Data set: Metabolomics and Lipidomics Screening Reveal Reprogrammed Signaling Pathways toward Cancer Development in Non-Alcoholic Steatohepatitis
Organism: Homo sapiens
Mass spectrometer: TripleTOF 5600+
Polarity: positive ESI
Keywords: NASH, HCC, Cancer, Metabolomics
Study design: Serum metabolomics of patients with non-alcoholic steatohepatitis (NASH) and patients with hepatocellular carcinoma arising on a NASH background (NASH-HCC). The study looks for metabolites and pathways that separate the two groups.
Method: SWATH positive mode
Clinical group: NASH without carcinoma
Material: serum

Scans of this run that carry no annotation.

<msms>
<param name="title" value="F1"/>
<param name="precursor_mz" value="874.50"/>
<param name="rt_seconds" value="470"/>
<mass>289.925 850.911 860.462 861.481 862.461 862.924 863.454 865.956 867.404 871.444</mass>
<h>167 137 999 310 157 129 97 120 97 116</h>
</msms>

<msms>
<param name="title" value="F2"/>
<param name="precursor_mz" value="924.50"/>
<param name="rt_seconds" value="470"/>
<mass>289.928 903.406 908.432 909.462 910.916 912.458 913.114 914.461 919.483 920.463</mass>
<h>999 543 979 595 504 523 551 597 573 894</h>
</msms>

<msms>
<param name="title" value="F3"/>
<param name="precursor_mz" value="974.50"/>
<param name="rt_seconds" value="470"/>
<mass>204.086 274.088 289.926 769.884 770.382 850.914 851.403 952.478 962.939 971.155</mass>
<h>740 614 657 880 714 771 596 999 613 613</h>
</msms>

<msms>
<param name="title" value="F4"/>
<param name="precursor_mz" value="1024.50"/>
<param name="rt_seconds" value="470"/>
<mass>1004.470 1005.493 1005.998 1006.495 1007.462 1007.943 1015.938 1016.458 1017.503 1018.475</mass>
<h>416 801 999 470 524 384 426 447 609 413</h>
</msms>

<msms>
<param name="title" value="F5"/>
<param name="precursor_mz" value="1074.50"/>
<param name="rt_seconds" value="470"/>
<mass>1052.515 1053.017 1057.439 1060.993 1061.486 1064.526 1066.518 1067.031 1071.513 1072.503</mass>
<h>842 999 599 677 585 495 464 541 541 715</h>
</msms>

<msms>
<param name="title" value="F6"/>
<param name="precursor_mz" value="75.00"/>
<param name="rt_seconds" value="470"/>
<mass>53.001 53.038 55.055 58.066 59.050 60.047 60.081 61.039 69.047 70.052</mass>
<h>63 30 27 68 999 103 57 186 171 65</h>
</msms>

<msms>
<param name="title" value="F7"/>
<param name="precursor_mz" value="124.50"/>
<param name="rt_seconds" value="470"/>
<mass>58.065 59.048 59.071 70.065 72.081 77.038 86.094 104.105 106.063 118.086</mass>
<h>683 135 193 80 76 117 78 79 117 999</h>
</msms>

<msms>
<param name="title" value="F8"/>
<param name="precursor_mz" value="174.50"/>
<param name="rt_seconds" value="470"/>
<mass>70.064 84.079 130.075 134.061 135.044 143.117 149.022 162.111 163.036 170.094</mass>
<h>420 445 337 366 598 467 999 679 470 345</h>
</msms>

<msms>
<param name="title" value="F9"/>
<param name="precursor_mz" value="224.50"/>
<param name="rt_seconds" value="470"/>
<mass>91.052 93.068 134.059 143.085 149.023 159.064 165.055 203.050 205.158 220.179</mass>
<h>201 159 999 165 483 180 169 342 416 172</h>
</msms>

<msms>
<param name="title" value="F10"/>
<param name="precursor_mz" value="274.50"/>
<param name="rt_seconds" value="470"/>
<mass>104.107 121.028 124.998 149.022 150.025 205.087 221.017 239.151 252.164 258.110</mass>
<h>61 43 33 999 111 78 24 26 20 110</h>
</msms>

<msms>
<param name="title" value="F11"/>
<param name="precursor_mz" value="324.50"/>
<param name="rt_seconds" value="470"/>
<mass>283.175 289.206 289.922 300.199 301.129 303.142 305.146 311.205 317.110 321.133</mass>
<h>423 395 345 600 453 539 541 802 999 604</h>
</msms>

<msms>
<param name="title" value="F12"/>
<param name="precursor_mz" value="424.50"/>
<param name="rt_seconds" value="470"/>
<mass>133.087 207.027 255.062 256.073 343.010 405.180 409.186 410.119 415.253 416.251</mass>
<h>121 136 999 166 124 151 250 119 303 137</h>
</msms>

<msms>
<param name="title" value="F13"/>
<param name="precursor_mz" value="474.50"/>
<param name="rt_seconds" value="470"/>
<mass>133.087 285.077 341.018 369.124 429.089 445.122 453.210 459.282 460.288 467.183</mass>
<h>223 368 198 137 241 346 364 999 293 151</h>
</msms>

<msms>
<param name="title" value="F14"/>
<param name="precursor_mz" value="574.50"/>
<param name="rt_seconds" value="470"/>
<mass>233.086 364.153 517.282 551.223 551.348 555.307 560.331 568.226 571.279 572.266</mass>
<h>400 249 275 591 248 365 240 357 999 359</h>
</msms>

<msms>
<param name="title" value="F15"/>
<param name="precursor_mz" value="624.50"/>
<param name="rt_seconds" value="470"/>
<mass>221.084 289.930 355.066 356.073 357.069 579.279 608.283 610.180 611.190 612.183</mass>
<h>185 150 578 254 140 150 222 999 480 431</h>
</msms>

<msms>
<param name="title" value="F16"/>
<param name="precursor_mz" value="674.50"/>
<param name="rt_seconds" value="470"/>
<mass>288.200 517.266 588.307 614.805 615.303 623.813 668.336 668.838 669.338 669.836</mass>
<h>233 298 244 176 132 140 999 886 427 146</h>
</msms>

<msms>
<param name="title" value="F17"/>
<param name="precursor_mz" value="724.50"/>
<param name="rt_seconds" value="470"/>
<mass>288.204 702.350 706.298 707.659 708.352 709.328 709.827 717.348 717.821 718.344</mass>
<h>361 328 355 336 348 562 472 999 298 436</h>
</msms>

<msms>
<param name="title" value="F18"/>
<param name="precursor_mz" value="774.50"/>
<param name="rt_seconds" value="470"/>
<mass>288.206 289.928 517.274 588.319 717.358 718.356 760.225 768.875 770.852 771.369</mass>
<h>717 456 435 532 999 392 386 643 389 601</h>
</msms>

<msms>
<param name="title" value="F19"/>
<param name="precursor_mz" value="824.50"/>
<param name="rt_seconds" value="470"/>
<mass>289.929 807.350 807.852 808.367 808.873 815.337 815.843 816.341 818.336 818.840</mass>
<h>602 999 510 595 420 422 285 440 423 569</h>
</msms>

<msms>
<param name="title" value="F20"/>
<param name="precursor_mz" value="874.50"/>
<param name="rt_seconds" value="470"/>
<mass>289.928 853.398 853.751 856.703 860.461 861.475 863.878 864.357 870.208 870.425</mass>
<h>270 120 175 165 999 454 133 138 117 166</h>
</msms>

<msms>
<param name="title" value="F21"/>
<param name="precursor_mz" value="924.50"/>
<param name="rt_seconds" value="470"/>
<mass>289.925 698.317 902.423 907.438 912.127 912.435 913.854 916.172 920.463 922.453</mass>
<h>999 510 887 598 497 878 582 703 620 569</h>
</msms>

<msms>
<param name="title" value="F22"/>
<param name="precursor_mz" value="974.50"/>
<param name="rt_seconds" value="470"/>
<mass>289.924 851.893 938.404 955.466 960.392 961.365 961.427 962.438 964.503 965.161</mass>
<h>470 329 715 405 999 374 337 349 326 399</h>
</msms>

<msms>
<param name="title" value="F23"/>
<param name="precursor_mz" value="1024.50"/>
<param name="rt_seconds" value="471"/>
<mass>1004.453 1005.491 1005.989 1006.486 1007.443 1008.458 1015.438 1015.926 1017.488 1017.980</mass>
<h>248 999 875 427 466 224 237 221 311 220</h>
</msms>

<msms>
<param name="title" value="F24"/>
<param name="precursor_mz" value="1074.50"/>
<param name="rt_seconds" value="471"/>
<mass>1053.009 1056.456 1060.507 1061.016 1061.519 1062.030 1062.541 1063.527 1066.503 1072.008</mass>
<h>600 911 842 653 703 651 929 981 999 586</h>
</msms>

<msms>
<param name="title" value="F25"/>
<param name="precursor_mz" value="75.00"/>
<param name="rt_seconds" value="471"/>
<mass>53.003 53.038 55.055 58.870 59.052 60.050 61.040 69.045 70.065 72.047</mass>
<h>135 64 27 33 999 156 112 132 30 26</h>
</msms>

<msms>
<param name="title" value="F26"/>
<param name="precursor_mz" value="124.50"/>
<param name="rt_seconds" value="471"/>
<mass>58.065 59.049 59.071 65.037 70.065 77.037 79.055 106.063 118.086 122.094</mass>
<h>712 94 178 122 101 119 99 99 999 83</h>
</msms>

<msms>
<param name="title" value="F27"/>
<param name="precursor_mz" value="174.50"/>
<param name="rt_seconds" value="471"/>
<mass>70.064 84.079 120.082 130.084 135.044 149.022 157.093 162.113 163.039 170.098</mass>
<h>515 811 501 542 754 999 530 836 781 609</h>
</msms>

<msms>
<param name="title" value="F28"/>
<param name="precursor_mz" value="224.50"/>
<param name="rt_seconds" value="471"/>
<mass>77.039 111.115 134.060 149.024 159.066 165.055 203.053 205.159 219.173 220.181</mass>
<h>201 155 999 518 192 240 423 349 240 255</h>
</msms>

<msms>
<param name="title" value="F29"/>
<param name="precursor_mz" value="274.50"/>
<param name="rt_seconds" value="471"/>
<mass>104.108 121.027 125.000 133.090 149.024 149.098 150.027 161.098 205.089 258.113</mass>
<h>96 34 46 26 999 29 116 28 68 113</h>
</msms>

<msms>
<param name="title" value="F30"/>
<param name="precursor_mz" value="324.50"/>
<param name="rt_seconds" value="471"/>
<mass>133.087 197.925 301.145 303.137 305.140 311.208 317.115 318.112 319.128 321.132</mass>
<h>327 400 784 556 495 999 474 408 315 665</h>
</msms>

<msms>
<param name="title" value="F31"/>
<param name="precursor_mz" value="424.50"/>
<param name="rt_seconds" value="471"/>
<mass>133.084 255.065 256.069 289.931 295.099 399.202 401.237 409.184 410.112 415.249</mass>
<h>136 999 149 157 119 117 155 306 140 325</h>
</msms>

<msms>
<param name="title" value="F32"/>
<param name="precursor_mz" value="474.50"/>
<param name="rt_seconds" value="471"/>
<mass>133.087 285.078 341.018 429.091 445.122 446.128 447.125 453.210 459.281 460.287</mass>
<h>327 377 345 270 356 173 163 390 999 276</h>
</msms>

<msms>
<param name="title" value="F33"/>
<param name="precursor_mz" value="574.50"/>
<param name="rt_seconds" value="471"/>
<mass>203.142 217.083 233.081 288.204 289.931 550.355 557.256 561.291 571.273 572.284</mass>
<h>192 281 217 190 255 184 344 195 999 501</h>
</msms>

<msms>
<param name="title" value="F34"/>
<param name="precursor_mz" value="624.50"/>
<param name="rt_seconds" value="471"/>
<mass>86.097 355.068 356.072 357.071 579.292 608.285 610.187 611.177 612.182 613.194</mass>
<h>202 756 267 204 303 243 999 805 512 245</h>
</msms>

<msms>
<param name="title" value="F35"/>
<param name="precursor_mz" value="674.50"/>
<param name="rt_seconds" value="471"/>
<mass>86.095 288.203 517.267 558.267 614.808 615.308 668.337 668.834 669.334 669.839</mass>
<h>105 109 120 121 133 97 999 657 356 122</h>
</msms>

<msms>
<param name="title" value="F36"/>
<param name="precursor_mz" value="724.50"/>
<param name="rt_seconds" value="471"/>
<mass>288.202 588.307 706.307 707.322 708.360 709.334 709.825 717.343 717.812 718.346</mass>
<h>615 503 418 350 377 859 490 999 491 697</h>
</msms>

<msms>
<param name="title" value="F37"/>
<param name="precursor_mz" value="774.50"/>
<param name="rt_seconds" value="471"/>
<mass>288.205 517.270 588.314 717.357 718.349 757.298 758.226 761.368 768.369 768.876</mass>
<h>627 308 450 999 301 216 204 200 344 270</h>
</msms>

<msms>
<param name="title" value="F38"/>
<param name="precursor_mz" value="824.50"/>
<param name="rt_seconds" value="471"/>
<mass>807.339 807.853 808.346 810.345 815.332 815.832 816.340 818.345 818.856 819.351</mass>
<h>999 537 492 293 598 373 327 290 295 211</h>
</msms>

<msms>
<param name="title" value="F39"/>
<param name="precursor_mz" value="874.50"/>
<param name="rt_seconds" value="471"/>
<mass>289.931 777.383 788.872 808.355 854.205 860.469 861.482 862.468 863.470 871.715</mass>
<h>153 127 111 124 136 999 483 202 125 135</h>
</msms>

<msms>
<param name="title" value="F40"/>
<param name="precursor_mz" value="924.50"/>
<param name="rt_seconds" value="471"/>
<mass>289.931 698.298 796.362 904.919 911.945 912.448 912.969 920.419 921.862 922.454</mass>
<h>907 574 506 535 999 889 791 583 543 562</h>
</msms>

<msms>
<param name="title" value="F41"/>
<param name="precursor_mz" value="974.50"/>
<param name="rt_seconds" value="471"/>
<mass>289.928 938.415 939.411 940.415 951.422 953.457 955.421 960.401 961.385 962.397</mass>
<h>282 472 253 197 247 176 197 999 543 184</h>
</msms>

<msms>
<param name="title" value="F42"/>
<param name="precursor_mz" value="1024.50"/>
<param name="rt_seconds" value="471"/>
<mass>1003.944 1005.489 1005.990 1006.492 1006.990 1007.475 1015.444 1015.947 1017.489 1018.486</mass>
<h>231 709 999 312 236 315 259 227 290 259</h>
</msms>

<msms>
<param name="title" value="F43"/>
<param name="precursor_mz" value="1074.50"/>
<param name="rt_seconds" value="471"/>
<mass>1060.516 1060.993 1061.510 1062.040 1062.530 1063.515 1064.509 1066.001 1066.510 1067.948</mass>
<h>304 273 281 495 999 555 281 351 312 488</h>
</msms>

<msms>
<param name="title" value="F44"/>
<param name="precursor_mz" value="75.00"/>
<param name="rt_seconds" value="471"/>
<mass>51.022 53.002 55.054 58.066 59.049 60.046 61.037 65.039 69.043 72.080</mass>
<h>79 138 58 59 999 82 191 85 180 57</h>
</msms>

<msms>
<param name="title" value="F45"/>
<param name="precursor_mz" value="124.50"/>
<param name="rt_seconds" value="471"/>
<mass>58.065 59.050 59.073 70.066 72.082 77.038 106.067 118.087 119.090 121.030</mass>
<h>463 125 179 108 77 81 81 999 67 71</h>
</msms>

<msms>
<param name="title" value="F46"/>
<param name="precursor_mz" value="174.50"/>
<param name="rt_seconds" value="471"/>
<mass>70.063 84.080 130.085 135.044 143.119 149.025 157.098 162.112 163.041 170.097</mass>
<h>445 429 530 999 392 951 474 816 520 494</h>
</msms>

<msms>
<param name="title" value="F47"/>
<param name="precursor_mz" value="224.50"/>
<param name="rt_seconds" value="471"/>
<mass>134.062 135.066 149.025 159.067 165.056 203.051 205.160 217.104 219.174 220.182</mass>
<h>999 137 606 134 151 257 236 182 180 193</h>
</msms>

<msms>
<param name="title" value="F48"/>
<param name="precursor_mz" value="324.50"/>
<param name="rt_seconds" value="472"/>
<mass>98.982 197.927 283.172 301.142 303.138 305.146 311.209 315.119 317.127 319.157</mass>
<h>333 483 474 551 999 552 590 342 597 313</h>
</msms>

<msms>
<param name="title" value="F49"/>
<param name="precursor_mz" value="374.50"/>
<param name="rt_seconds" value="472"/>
<mass>149.022 203.052 266.996 289.930 355.071 356.082 363.148 365.157 371.093 371.229</mass>
<h>999 446 819 387 665 442 551 719 755 452</h>
</msms>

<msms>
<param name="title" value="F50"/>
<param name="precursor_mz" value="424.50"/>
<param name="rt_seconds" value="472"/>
<mass>207.034 255.068 256.071 289.929 295.110 341.016 407.183 409.174 415.253 416.255</mass>
<h>147 999 152 249 231 183 176 236 388 220</h>
</msms>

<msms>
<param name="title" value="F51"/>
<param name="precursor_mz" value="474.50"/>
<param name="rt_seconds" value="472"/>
<mass>133.084 285.074 341.018 429.090 445.119 446.120 453.205 459.183 459.280 460.274</mass>
<h>260 428 337 234 440 212 279 248 999 341</h>
</msms>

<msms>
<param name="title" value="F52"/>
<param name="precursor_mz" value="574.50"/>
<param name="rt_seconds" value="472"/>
<mass>203.141 217.079 233.082 364.155 517.278 551.213 555.293 557.250 560.320 571.269</mass>
<h>216 384 255 311 283 227 237 294 350 999</h>
</msms>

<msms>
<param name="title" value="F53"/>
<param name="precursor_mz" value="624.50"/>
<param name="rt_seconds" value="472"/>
<mass>221.082 281.051 355.069 356.067 357.073 601.265 608.287 610.182 611.183 612.181</mass>
<h>187 220 824 208 193 232 174 999 998 556</h>
</msms>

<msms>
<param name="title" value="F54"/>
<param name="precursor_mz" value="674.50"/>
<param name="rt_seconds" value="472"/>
<mass>86.097 517.273 588.312 614.807 615.309 623.814 668.338 668.841 669.342 669.839</mass>
<h>105 125 114 198 124 131 999 792 340 123</h>
</msms>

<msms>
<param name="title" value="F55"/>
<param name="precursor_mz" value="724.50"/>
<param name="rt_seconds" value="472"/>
<mass>288.204 517.277 588.309 708.352 709.338 717.339 717.825 718.341 721.016 721.351</mass>
<h>340 390 355 323 569 999 351 402 306 300</h>
</msms>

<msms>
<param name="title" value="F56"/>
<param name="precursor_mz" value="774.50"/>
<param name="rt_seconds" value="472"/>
<mass>288.203 517.275 588.311 589.312 706.301 717.349 718.353 768.373 768.866 771.364</mass>
<h>620 420 583 186 204 999 247 280 244 233</h>
</msms>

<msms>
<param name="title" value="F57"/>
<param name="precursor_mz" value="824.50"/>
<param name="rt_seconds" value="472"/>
<mass>289.928 807.341 807.841 808.350 810.350 815.335 815.841 818.335 818.837 821.345</mass>
<h>206 999 541 476 191 439 335 429 269 182</h>
</msms>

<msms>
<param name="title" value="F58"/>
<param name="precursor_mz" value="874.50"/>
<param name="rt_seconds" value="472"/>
<mass>289.930 777.371 788.371 852.428 855.424 858.840 859.897 860.457 861.456 871.440</mass>
<h>192 176 148 121 131 125 146 999 399 117</h>
</msms>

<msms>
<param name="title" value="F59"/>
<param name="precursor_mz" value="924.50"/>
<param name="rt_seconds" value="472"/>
<mass>289.927 698.304 796.340 845.368 863.382 902.452 911.823 912.443 913.850 920.410</mass>
<h>508 700 420 744 740 445 433 999 493 663</h>
</msms>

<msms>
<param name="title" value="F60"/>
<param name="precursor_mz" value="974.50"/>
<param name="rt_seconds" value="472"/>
<mass>289.931 845.373 938.421 939.431 952.483 952.753 952.917 960.394 961.400 962.374</mass>
<h>225 140 393 201 153 145 162 999 534 133</h>
</msms>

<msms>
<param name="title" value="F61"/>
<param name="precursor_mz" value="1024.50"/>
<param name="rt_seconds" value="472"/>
<mass>1004.461 1004.963 1005.487 1006.002 1006.484 1007.970 1016.977 1017.477 1017.983 1018.464</mass>
<h>384 352 716 817 999 361 584 750 664 474</h>
</msms>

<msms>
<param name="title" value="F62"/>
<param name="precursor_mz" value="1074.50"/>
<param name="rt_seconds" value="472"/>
<mass>1053.517 1054.030 1061.010 1061.513 1062.032 1062.531 1063.026 1063.525 1066.004 1066.485</mass>
<h>327 306 352 314 526 999 361 429 330 391</h>
</msms>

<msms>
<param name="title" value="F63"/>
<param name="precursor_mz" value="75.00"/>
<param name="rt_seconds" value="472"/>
<mass>53.002 53.042 55.054 57.036 59.050 60.054 60.984 61.037 69.046 72.084</mass>
<h>101 30 25 42 999 73 26 128 28 28</h>
</msms>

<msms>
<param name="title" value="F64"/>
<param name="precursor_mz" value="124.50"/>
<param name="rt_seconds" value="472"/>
<mass>58.065 59.049 59.071 65.038 77.038 79.052 106.064 118.085 119.088 121.029</mass>
<h>653 277 143 129 178 138 167 999 140 117</h>
</msms>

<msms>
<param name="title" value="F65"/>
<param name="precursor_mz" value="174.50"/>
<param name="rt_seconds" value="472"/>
<mass>70.066 84.082 130.085 135.043 143.117 149.025 161.100 162.112 163.039 171.103</mass>
<h>579 655 821 999 475 978 422 994 471 433</h>
</msms>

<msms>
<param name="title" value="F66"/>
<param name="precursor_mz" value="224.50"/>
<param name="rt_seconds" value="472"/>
<mass>134.061 145.097 149.025 159.067 165.056 173.087 203.055 205.158 220.181 222.119</mass>
<h>999 209 738 271 257 185 369 634 292 219</h>
</msms>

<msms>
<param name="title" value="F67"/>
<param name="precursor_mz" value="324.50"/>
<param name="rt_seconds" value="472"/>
<mass>301.140 303.137 304.124 305.149 307.160 311.203 317.109 318.137 318.225 321.127</mass>
<h>925 739 681 873 457 999 369 423 346 698</h>
</msms>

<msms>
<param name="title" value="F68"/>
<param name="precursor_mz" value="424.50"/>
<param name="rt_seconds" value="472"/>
<mass>223.086 255.065 289.929 295.105 296.102 405.178 409.185 410.121 415.253 416.260</mass>
<h>180 999 255 281 187 219 326 203 710 199</h>
</msms>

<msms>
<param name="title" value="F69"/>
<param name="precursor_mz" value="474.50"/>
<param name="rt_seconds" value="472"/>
<mass>133.085 285.074 341.019 369.125 429.085 445.120 446.121 453.206 459.278 460.278</mass>
<h>365 380 408 195 349 525 251 404 999 461</h>
</msms>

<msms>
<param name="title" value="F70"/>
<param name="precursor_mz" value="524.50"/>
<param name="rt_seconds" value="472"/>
<mass>281.051 282.051 288.202 499.272 503.111 511.214 516.307 517.275 519.139 521.260</mass>
<h>909 252 261 444 377 999 307 815 264 481</h>
</msms>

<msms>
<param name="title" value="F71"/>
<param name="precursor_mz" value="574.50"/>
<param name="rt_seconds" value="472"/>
<mass>86.097 288.210 289.933 528.773 551.217 555.292 557.268 564.253 571.276 572.268</mass>
<h>190 170 227 170 207 263 195 167 999 219</h>
</msms>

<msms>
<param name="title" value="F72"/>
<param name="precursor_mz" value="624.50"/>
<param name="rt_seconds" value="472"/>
<mass>221.089 355.074 356.076 608.280 610.189 611.192 612.188 613.187 615.305 616.293</mass>
<h>175 646 215 208 999 557 435 295 431 275</h>
</msms>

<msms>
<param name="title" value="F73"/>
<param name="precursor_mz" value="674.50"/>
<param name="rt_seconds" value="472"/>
<mass>86.097 288.201 517.270 588.312 614.807 615.315 668.338 668.838 669.342 669.839</mass>
<h>105 95 142 113 180 120 999 806 410 149</h>
</msms>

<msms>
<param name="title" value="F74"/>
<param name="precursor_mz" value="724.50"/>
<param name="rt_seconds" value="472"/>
<mass>288.202 517.282 706.291 708.357 708.692 709.328 709.811 717.340 717.810 718.359</mass>
<h>586 351 581 390 517 398 550 999 380 473</h>
</msms>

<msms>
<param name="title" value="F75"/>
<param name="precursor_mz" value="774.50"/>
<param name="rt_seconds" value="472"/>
<mass>288.201 343.157 517.271 588.311 706.309 717.351 718.349 768.367 768.873 769.370</mass>
<h>741 181 374 485 189 999 384 322 280 204</h>
</msms>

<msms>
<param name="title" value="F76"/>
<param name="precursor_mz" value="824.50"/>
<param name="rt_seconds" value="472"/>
<mass>289.933 807.354 807.852 808.349 808.853 810.357 815.334 815.830 816.341 818.841</mass>
<h>350 999 899 548 510 394 527 469 432 485</h>
</msms>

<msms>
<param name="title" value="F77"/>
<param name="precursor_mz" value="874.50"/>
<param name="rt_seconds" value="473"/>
<mass>289.932 788.380 840.340 853.296 859.798 860.465 861.471 862.907 865.385 870.717</mass>
<h>202 165 136 150 192 999 435 173 127 139</h>
</msms>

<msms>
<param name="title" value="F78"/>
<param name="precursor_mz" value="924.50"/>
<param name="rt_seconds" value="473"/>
<mass>289.931 698.310 716.303 845.361 863.365 912.444 914.518 919.454 920.419 921.447</mass>
<h>597 860 521 961 999 696 543 454 667 578</h>
</msms>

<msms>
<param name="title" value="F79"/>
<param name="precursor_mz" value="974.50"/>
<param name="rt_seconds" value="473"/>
<mass>289.928 698.321 938.405 939.437 952.426 956.429 960.399 961.384 962.416 969.436</mass>
<h>186 124 330 211 160 217 999 563 245 125</h>
</msms>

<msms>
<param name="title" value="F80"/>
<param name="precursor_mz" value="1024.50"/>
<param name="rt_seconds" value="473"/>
<mass>1005.500 1005.999 1006.496 1006.982 1007.474 1016.453 1016.975 1017.480 1017.969 1018.472</mass>
<h>562 999 559 344 319 286 516 382 406 455</h>
</msms>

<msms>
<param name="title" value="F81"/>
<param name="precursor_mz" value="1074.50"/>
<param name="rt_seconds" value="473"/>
<mass>289.930 1052.509 1060.494 1060.997 1062.040 1062.528 1063.041 1063.532 1066.031 1066.519</mass>
<h>439 463 436 435 709 999 649 719 415 456</h>
</msms>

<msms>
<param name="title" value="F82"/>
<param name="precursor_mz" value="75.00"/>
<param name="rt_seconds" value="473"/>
<mass>53.001 56.047 58.064 59.049 60.050 60.080 61.033 69.043 70.065 72.079</mass>
<h>89 91 40 999 158 36 211 327 54 36</h>
</msms>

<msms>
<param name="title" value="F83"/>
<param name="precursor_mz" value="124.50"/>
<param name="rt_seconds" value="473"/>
<mass>58.065 59.048 59.071 70.065 72.080 73.064 77.037 79.052 106.064 118.087</mass>
<h>657 126 201 88 78 118 142 81 92 999</h>
</msms>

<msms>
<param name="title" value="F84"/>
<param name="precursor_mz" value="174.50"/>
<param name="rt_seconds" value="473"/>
<mass>59.049 70.067 84.081 130.087 135.043 143.116 149.023 162.114 163.042 170.094</mass>
<h>305 346 460 513 598 332 725 999 499 363</h>
</msms>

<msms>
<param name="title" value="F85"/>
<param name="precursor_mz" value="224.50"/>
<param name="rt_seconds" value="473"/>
<mass>134.061 135.062 149.024 159.067 165.055 173.096 203.051 205.159 219.175 220.182</mass>
<h>999 218 440 220 297 144 332 408 138 173</h>
</msms>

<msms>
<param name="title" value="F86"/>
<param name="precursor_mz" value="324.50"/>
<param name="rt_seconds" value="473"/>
<mass>197.926 203.053 283.167 301.138 305.149 307.180 311.204 317.154 318.149 321.139</mass>
<h>442 417 527 999 896 440 573 576 335 431</h>
</msms>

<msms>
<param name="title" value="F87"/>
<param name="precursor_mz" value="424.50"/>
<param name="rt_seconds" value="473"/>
<mass>207.031 221.080 255.065 289.925 385.148 402.267 409.177 410.120 415.250 421.195</mass>
<h>253 239 999 213 251 227 363 222 373 232</h>
</msms>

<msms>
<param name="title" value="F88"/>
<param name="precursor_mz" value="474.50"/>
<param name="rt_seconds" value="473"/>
<mass>133.085 285.076 341.016 429.086 445.115 446.122 453.208 459.283 460.269 462.139</mass>
<h>236 275 456 339 447 223 296 999 323 230</h>
</msms>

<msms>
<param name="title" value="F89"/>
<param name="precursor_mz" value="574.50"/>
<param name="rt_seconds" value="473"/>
<mass>86.098 289.930 550.347 551.203 555.295 557.265 560.340 568.205 571.275 572.277</mass>
<h>314 298 507 398 315 290 452 406 999 370</h>
</msms>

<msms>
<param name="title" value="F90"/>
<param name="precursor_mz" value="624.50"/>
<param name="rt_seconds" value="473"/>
<mass>355.070 356.069 357.074 608.295 610.183 611.184 612.181 613.177 614.178 615.313</mass>
<h>827 263 182 183 999 652 441 165 183 359</h>
</msms>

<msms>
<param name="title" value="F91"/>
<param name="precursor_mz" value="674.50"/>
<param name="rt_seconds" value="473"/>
<mass>288.205 517.271 558.272 588.310 614.810 615.305 623.815 668.340 668.839 669.336</mass>
<h>134 132 103 101 180 120 87 999 761 328</h>
</msms>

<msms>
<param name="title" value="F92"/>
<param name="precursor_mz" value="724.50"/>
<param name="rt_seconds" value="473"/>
<mass>517.265 706.289 707.303 708.693 709.321 716.019 717.333 718.335 721.346 721.676</mass>
<h>328 327 509 327 814 303 999 577 318 311</h>
</msms>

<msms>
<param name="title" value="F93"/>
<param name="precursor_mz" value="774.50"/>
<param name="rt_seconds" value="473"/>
<mass>288.203 343.159 517.271 588.310 688.284 717.353 718.351 758.232 768.366 770.374</mass>
<h>809 198 443 796 194 999 450 219 340 205</h>
</msms>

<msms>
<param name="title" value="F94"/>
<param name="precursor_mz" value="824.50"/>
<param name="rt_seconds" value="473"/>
<mass>289.931 807.351 807.852 808.355 810.362 810.857 815.341 815.838 816.351 818.832</mass>
<h>267 999 901 455 268 284 657 352 302 372</h>
</msms>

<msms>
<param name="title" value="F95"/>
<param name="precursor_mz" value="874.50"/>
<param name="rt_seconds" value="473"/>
<mass>289.930 777.378 788.867 860.468 861.427 861.495 863.735 869.154 870.451 870.903</mass>
<h>215 115 160 999 127 341 115 127 173 150</h>
</msms>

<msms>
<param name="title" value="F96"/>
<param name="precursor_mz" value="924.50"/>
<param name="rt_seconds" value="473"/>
<mass>593.295 698.301 845.379 846.377 909.020 910.480 914.830 921.418 921.509 922.155</mass>
<h>640 964 999 871 702 613 728 623 601 600</h>
</msms>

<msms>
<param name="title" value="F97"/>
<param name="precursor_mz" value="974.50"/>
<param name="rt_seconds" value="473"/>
<mass>289.923 698.304 845.358 938.416 939.420 959.441 960.386 961.401 962.378 968.467</mass>
<h>265 187 194 584 235 158 999 402 176 176</h>
</msms>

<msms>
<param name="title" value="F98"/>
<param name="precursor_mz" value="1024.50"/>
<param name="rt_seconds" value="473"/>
<mass>1005.486 1005.999 1006.495 1006.988 1015.442 1016.439 1016.976 1017.464 1017.974 1018.465</mass>
<h>898 999 456 326 549 320 731 960 599 459</h>
</msms>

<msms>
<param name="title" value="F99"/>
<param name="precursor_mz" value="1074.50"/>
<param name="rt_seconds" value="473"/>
<mass>1051.433 1052.520 1054.032 1054.937 1062.031 1062.538 1063.043 1063.534 1065.919 1068.521</mass>
<h>301 332 312 280 537 999 711 467 375 243</h>
</msms>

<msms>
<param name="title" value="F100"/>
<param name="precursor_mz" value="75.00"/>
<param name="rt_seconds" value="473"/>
<mass>53.002 53.038 58.865 59.050 60.052 60.083 61.037 62.042 69.046 70.066</mass>
<h>145 27 39 999 84 64 93 29 127 38</h>
</msms>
